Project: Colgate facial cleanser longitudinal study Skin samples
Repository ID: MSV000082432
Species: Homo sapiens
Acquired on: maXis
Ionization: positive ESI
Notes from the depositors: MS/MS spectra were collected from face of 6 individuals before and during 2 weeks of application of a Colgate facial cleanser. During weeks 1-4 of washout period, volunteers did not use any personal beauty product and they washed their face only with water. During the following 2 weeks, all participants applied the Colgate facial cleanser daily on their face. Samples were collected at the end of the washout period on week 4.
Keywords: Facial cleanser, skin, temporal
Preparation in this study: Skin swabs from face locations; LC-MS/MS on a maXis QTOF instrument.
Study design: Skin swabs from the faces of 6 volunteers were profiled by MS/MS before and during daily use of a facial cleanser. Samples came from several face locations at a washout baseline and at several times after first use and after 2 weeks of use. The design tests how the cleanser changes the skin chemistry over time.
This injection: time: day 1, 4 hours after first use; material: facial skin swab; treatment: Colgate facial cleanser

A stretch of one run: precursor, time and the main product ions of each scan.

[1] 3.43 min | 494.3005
87.042 7
89.058 54
107.073 8
117.091 11
131.071 6
133.086 100
134.090 10
151.093 4
155.099 8
175.096 9
177.111 72
178.118 6
191.133 5
199.123 6
221.137 16
222.144 9
283.170 5
327.198 6
353.215 10
371.233 11
397.244 6
415.257 5

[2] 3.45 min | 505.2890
89.059 70
133.085 100
147.100 9
155.092 12
166.086 12
175.096 36
177.112 38
178.115 11
184.104 9
190.125 10
221.136 10
223.147 11
239.145 10
243.134 11
261.130 21
265.147 14
266.161 10
283.184 13
343.108 9
350.194 14
369.091 9
406.181 10

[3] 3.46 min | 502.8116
89.058 50
103.037 56
117.088 12
123.044 8
131.071 12
133.085 100
137.057 8
147.063 9
147.111 8
175.099 8
177.057 10
177.109 46
195.095 10
207.119 11
221.137 38
235.123 8
239.146 9
279.135 9
327.206 8
342.186 8
371.231 17
397.237 9

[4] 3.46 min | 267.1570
93.066 61
167.102 67
173.096 32
182.088 76
193.085 94
195.088 70
203.149 91
207.144 89
209.108 80
219.996 100
242.098 20
247.128 92
249.159 67
251.205 85

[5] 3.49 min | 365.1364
85.098 15
116.079 12
159.108 8
170.083 13
197.022 8
211.139 13
221.135 12
227.169 12
233.178 12
261.140 7
266.148 8
267.120 9
271.242 4
277.093 14
307.157 13
331.165 14
346.177 9
347.169 8
347.277 8
363.166 10
363.206 23
365.139 100

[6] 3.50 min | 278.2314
93.070 8
101.056 10
129.048 7
161.131 9
167.105 10
179.146 10
190.181 6
197.095 7
216.156 10
217.100 7
217.138 7
221.089 5
225.145 5
236.114 2
245.162 7
259.167 5
261.152 3
273.139 5
278.228 100

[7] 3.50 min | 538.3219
87.043 14
89.062 31
90.062 5
113.058 10
131.070 8
133.084 100
134.089 8
175.099 5
177.112 66
178.120 6
205.144 5
219.124 8
221.140 17
263.157 7
265.161 8
283.179 8
327.117 7
327.207 10
337.112 7
371.219 6
381.215 5
441.215 5

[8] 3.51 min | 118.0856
117.091 24
118.085 100
118.468 4

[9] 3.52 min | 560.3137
83.050 10
89.058 69
102.063 11
133.084 98
134.085 14
175.095 14
177.112 100
199.116 11
219.119 10
221.139 70
223.154 11
237.072 14
276.160 10
283.173 39
299.177 10
309.193 14
353.222 12
375.219 15
409.224 10
557.783 11
558.320 16
560.309 84

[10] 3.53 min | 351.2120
109.064 6
111.117 5
141.090 9
143.070 12
206.161 7
220.094 5
223.099 4
225.174 4
236.093 5
250.148 6
251.157 4
255.129 5
260.961 4
281.180 5
288.203 6
293.176 7
304.163 5
308.257 6
317.151 5
325.094 5
349.163 12
351.211 100

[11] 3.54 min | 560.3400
87.042 9
89.058 43
131.069 11
133.085 95
134.088 15
155.098 4
175.100 8
177.111 100
178.111 4
195.119 5
221.138 47
222.138 7
239.142 9
243.149 13
265.163 9
283.173 13
309.189 4
327.197 7
353.216 8
371.227 8
441.267 5
485.293 4

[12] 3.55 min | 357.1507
151.037 16
237.076 16
237.162 13
237.867 5
267.111 16
274.139 11
292.150 14
305.172 16
311.143 11
355.167 26
357.154 100
